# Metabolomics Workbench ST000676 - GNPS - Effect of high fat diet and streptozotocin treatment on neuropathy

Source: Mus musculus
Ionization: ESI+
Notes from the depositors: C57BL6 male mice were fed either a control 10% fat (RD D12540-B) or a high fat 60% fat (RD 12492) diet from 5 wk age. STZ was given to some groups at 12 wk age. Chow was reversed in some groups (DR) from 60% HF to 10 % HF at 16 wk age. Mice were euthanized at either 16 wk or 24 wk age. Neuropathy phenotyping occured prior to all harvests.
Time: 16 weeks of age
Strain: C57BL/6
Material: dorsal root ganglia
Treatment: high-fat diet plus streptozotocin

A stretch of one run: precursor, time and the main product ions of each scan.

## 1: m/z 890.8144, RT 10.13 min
W, ≤ 10 %: 59.0631 575.4968 577.5029 603.5353 610.5049 830.7397
M, 10–30 %: 88.1133
S, > 30 %: 890.8070

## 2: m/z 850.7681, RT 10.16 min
W, ≤ 10 %: 547.4751 548.4723 549.4801 550.4860 551.4880 552.4952 553.5018 554.5123 574.4973 575.4979 579.5179 602.5362 603.5194 604.5052 604.5319 605.5271 833.7308 833.7642
M, 10–30 %: 576.4977 577.5035 578.5128
S, > 30 %: 850.7662

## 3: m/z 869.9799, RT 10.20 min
W, ≤ 10 %: 522.5871 573.4716 598.4941
M, 10–30 %: 185.0829 523.4692 605.5451 811.6678 852.7034 853.7259
S, > 30 %: 184.0672 184.0791 549.4844 573.4971 575.4963 597.4971 599.4958 603.5410 853.7548

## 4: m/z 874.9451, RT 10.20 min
W, ≤ 10 %: 263.2363 264.2403 871.9798
M, 10–30 %: 573.4866 578.5216 579.5245 599.5027 839.7387
S, > 30 %: 574.4906 575.4971 576.5049 577.5084 600.5058 601.5096 602.5215 603.5246 857.7491

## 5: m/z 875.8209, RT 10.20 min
W, ≤ 10 %: 573.4868 599.5051 690.6458 840.7435 857.7500 872.9783
M, 10–30 %: 574.4907 579.5255 580.5278 604.5287
S, > 30 %: 575.4973 576.5047 577.5101 578.5143 600.5070 601.5115 602.5159 603.5264 858.7554

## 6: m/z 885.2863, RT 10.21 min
W, ≤ 10 %: 563.4795 564.4998 575.5166 576.4973 577.5117 578.5104 578.5399 579.8317 581.8480 585.4834 589.5117 597.5035 599.5035 600.5082 602.5333 603.5236 690.6798 858.7616 868.7934
M, 10–30 %: 563.5016 581.8245 587.5046 588.5056 601.5226 612.8926 613.8841
S, > 30 %: 580.8328 885.2910

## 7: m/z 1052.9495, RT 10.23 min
W, ≤ 10 %: 401.2893 606.6176 624.6320 768.6397 795.6761 796.6662 796.6912 1034.9106 1034.9410
M, 10–30 %: 634.6439
S, > 30 %: 652.6599 1052.9415

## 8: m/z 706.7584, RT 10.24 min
W, ≤ 10 %: 59.0621 184.0717 591.5502 671.3981 689.4105 689.6871 689.7199
S, > 30 %: 648.7004 706.7560

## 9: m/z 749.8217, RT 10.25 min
W, ≤ 10 %: 662.7139
S, > 30 %: 102.1288 648.7000 749.8217

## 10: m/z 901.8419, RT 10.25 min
W, ≤ 10 %: 628.5317 866.7553 898.9089
M, 10–30 %: 599.5008 605.5419 606.5431
S, > 30 %: 600.5054 601.5114 602.5178 603.5255 604.5295 884.7696

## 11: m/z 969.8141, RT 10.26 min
W, ≤ 10 %: 89.0716 89.1160 903.7385 910.7857
S, > 30 %: 88.1132

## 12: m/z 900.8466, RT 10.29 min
W, ≤ 10 %: 575.5015 576.5050 598.4881 626.5217
M, 10–30 %: 577.5119 578.5206 579.5243 599.5003 604.5369 605.5403 627.5254 865.7519
S, > 30 %: 600.5059 601.5121 602.5211 603.5259 883.7650

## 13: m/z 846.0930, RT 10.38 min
W, ≤ 10 %: 538.6245
M, 10–30 %: 184.0706 547.4789 573.4712 573.4996 574.5039 575.4786 575.5135 600.5151 828.8934
S, > 30 %: 536.6132 537.6131 549.4865 661.6005

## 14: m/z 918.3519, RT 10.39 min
M, 10–30 %: 612.8848 614.8970
S, > 30 %: 613.8893 918.3476

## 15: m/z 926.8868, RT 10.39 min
W, ≤ 10 %: 578.5219 599.5079 626.5215 891.7775
M, 10–30 %: 603.5283 604.5375 605.5386
S, > 30 %: 536.6116 601.5176 627.5306 629.5469 909.7859

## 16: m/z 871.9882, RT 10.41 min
W, ≤ 10 %: 125.0054 185.0759 551.4924 573.4390 574.4830 574.4931 577.5239 601.4982 602.5197 854.7649
M, 10–30 %: 536.6185 537.6179 574.5148 598.4964 600.5333 687.6346 855.7480 857.7490 871.9793
S, > 30 %: 184.0736 573.4934 575.5059 576.4923 599.5162 600.5111 601.5312 686.6182

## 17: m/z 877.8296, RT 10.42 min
W, ≤ 10 %: 601.5156
M, 10–30 %: 575.4984 605.5386 606.5441 860.7690
S, > 30 %: 576.5043 577.5092 578.5150 579.5229 580.5263 602.5208 603.5246 604.5283

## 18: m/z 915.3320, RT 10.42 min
W, ≤ 10 %: 609.8660
M, 10–30 %: 613.8895
S, > 30 %: 610.8715 611.8778 612.8841 915.3316

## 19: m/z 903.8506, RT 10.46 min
W, ≤ 10 %: 578.5167 600.5020 629.5358 630.5436 868.7650
M, 10–30 %: 601.5123
S, > 30 %: 602.5190 603.5244 604.5297 605.5387 606.5428 886.7838

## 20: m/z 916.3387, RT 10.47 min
W, ≤ 10 %: 610.8734
M, 10–30 %: 613.8890
S, > 30 %: 611.8773 612.8838 916.3380

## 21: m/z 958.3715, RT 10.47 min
W, ≤ 10 %: 59.0635 88.1131 102.1292 601.5237 663.4321 675.5164 676.5313 690.6447
S, > 30 %: 958.3672

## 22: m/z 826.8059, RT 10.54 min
M, 10–30 %: 551.5023
S, > 30 %: 552.5057 553.5084

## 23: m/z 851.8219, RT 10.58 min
W, ≤ 10 %: 550.4892
S, > 30 %: 551.5024 552.5056 577.5175 578.5208

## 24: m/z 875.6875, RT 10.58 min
W, ≤ 10 %: 689.6432
M, 10–30 %: 603.5327 604.5361 858.7598
S, > 30 %: 575.5012 576.5075 577.5143 578.5230 601.5167 602.5219 690.6472

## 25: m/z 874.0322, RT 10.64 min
W, ≤ 10 %: 185.0742 688.6381
M, 10–30 %: 573.4882 578.5228 591.5340 599.4996 603.5325 689.6376
S, > 30 %: 184.0728 574.4887 575.5026 576.5048 577.5208 600.5048 601.5140 602.5208 856.7424

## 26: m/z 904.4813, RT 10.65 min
W, ≤ 10 %: 886.7896
M, 10–30 %: 601.5172 607.5544 887.7937
S, > 30 %: 602.5211 603.5294 604.5352 605.5397 606.5514

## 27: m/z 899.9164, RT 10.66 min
W, ≤ 10 %: 564.6460 577.5217 578.5092 578.5286 599.5178 617.5517 864.7659
M, 10–30 %: 599.4937 603.5337 604.5388
S, > 30 %: 600.5081 601.5186 602.5223 882.7526

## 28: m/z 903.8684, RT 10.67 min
W, ≤ 10 %: 630.5510 900.9282
M, 10–30 %: 605.5492 886.7931
S, > 30 %: 601.5168 602.5206 603.5311 604.5342 606.5499

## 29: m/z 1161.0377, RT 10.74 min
W, ≤ 10 %: 264.2711 632.6307
M, 10–30 %: 630.6169
S, > 30 %: 1143.0149 1161.0337

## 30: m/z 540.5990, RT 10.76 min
S, > 30 %: 300.3246 301.3282 302.3312 540.5969

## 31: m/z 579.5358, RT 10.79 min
S, > 30 %: 301.1408 579.5344

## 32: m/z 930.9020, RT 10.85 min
W, ≤ 10 %: 657.5796
M, 10–30 %: 601.5166 605.5469 913.8201
S, > 30 %: 603.5319 629.5483 631.5628 633.5788

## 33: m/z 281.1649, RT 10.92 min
W, ≤ 10 %: 122.0334 206.0873
M, 10–30 %: 207.0919 281.1631
S, > 30 %: 149.0227 150.0262 151.0280

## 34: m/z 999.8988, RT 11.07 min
W, ≤ 10 %: 59.0638 59.0750 898.9018
S, > 30 %: 999.9066

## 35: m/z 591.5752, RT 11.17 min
W, ≤ 10 %: 71.0849 169.1978 247.1969 284.3292 292.2303 301.1406 340.3838 340.3974 341.3979 428.3087 448.2617 535.5844 535.6093 574.3845 574.4067
S, > 30 %: 591.5685

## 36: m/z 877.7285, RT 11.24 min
W, ≤ 10 %: 575.4992 576.5093 592.6829 860.7627
S, > 30 %: 577.5175 578.5211 603.5340 604.5348

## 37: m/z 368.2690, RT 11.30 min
W, ≤ 10 %: 102.1257 199.9611 323.3155
M, 10–30 %: 90.1224
S, > 30 %: 88.1130 89.1164 368.2644

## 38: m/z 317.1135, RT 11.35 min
W, ≤ 10 %: 80.9503 88.1146 90.9782 95.0852 102.0978 128.9542 145.0980 198.9246 216.1226 256.8894 264.2393 300.2512
M, 10–30 %: 256.9674
S, > 30 %: 317.1110

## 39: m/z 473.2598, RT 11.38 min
W, ≤ 10 %: 59.0752 88.1134 227.0002 350.9355 361.1905 414.2498 415.2659
M, 10–30 %: 59.0630
S, > 30 %: 413.2676 473.2649

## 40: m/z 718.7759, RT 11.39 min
W, ≤ 10 %: 184.0740 185.0750 577.4928 632.6833 700.7867
M, 10–30 %: 577.5184 603.5275
S, > 30 %: 718.7777

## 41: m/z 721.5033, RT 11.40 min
W, ≤ 10 %: 397.2784 451.2266 580.5137 580.5272 606.5346 663.7039
M, 10–30 %: 606.5554 606.5840
S, > 30 %: 620.7038

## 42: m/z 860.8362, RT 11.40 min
W, ≤ 10 %: 533.5087 533.5338 563.5012 587.5687 587.5921 621.6955 675.5311 802.8592 843.6364 843.7985 843.8652
M, 10–30 %: 563.5717 589.5873 620.7186
S, > 30 %: 561.5539 675.6248 860.8345

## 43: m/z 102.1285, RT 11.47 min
W, ≤ 10 %: 74.0980
M, 10–30 %: 58.0671
S, > 30 %: 60.0472 60.0835 102.1276

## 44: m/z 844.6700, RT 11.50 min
W, ≤ 10 %: 184.0725 547.4796 786.6184 786.8369 827.8403
M, 10–30 %: 659.5930
S, > 30 %: 844.6781

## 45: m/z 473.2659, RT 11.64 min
W, ≤ 10 %: 88.1149 194.1830 211.0074 227.9929 249.0719 269.0462 301.1352 308.9958 327.9321 354.9294 361.1915 368.9593 390.1723 410.9705 414.2676 417.2517
M, 10–30 %: 59.0619
S, > 30 %: 413.2675 473.2663

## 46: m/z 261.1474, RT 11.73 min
W, ≤ 10 %: 80.9465 101.0105 176.0262 226.1483 243.2077 244.0757
M, 10–30 %: 81.0736 99.9783 140.0055 141.0018 142.0322 158.9981 159.9103 160.0442 160.9822 178.0281 200.9301 200.9771 201.0162 201.0782 201.0932 219.1207 244.0966
S, > 30 %: 98.9746 159.9997 201.0630 242.9745

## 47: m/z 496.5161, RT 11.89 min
W, ≤ 10 %: 413.2631 425.4469 478.2394
M, 10–30 %: 408.4201 479.4908
S, > 30 %: 414.2693 496.5197

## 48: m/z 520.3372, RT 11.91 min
W, ≤ 10 %: 111.0425 133.0858 174.1258 205.0576 248.9834 257.1756 291.9678 301.1397 315.2177 327.1885 443.2590 443.2688 460.0276 460.2668 485.3156 501.7267 503.2709 503.3658
M, 10–30 %: 88.1137 102.1291 130.1586 438.1994
S, > 30 %: 503.3065

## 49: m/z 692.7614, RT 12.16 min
W, ≤ 10 %: 356.3881 370.4041 538.5915
M, 10–30 %: 301.1402 302.1436
S, > 30 %: 328.3564 413.2651 414.2694 577.5164 692.7628

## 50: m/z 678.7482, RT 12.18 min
S, > 30 %: 356.3884 678.7469

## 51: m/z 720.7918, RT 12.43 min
W, ≤ 10 %: 272.2937 300.3256 340.3933 579.5353 703.5222
M, 10–30 %: 356.3875
S, > 30 %: 605.5464 720.7955
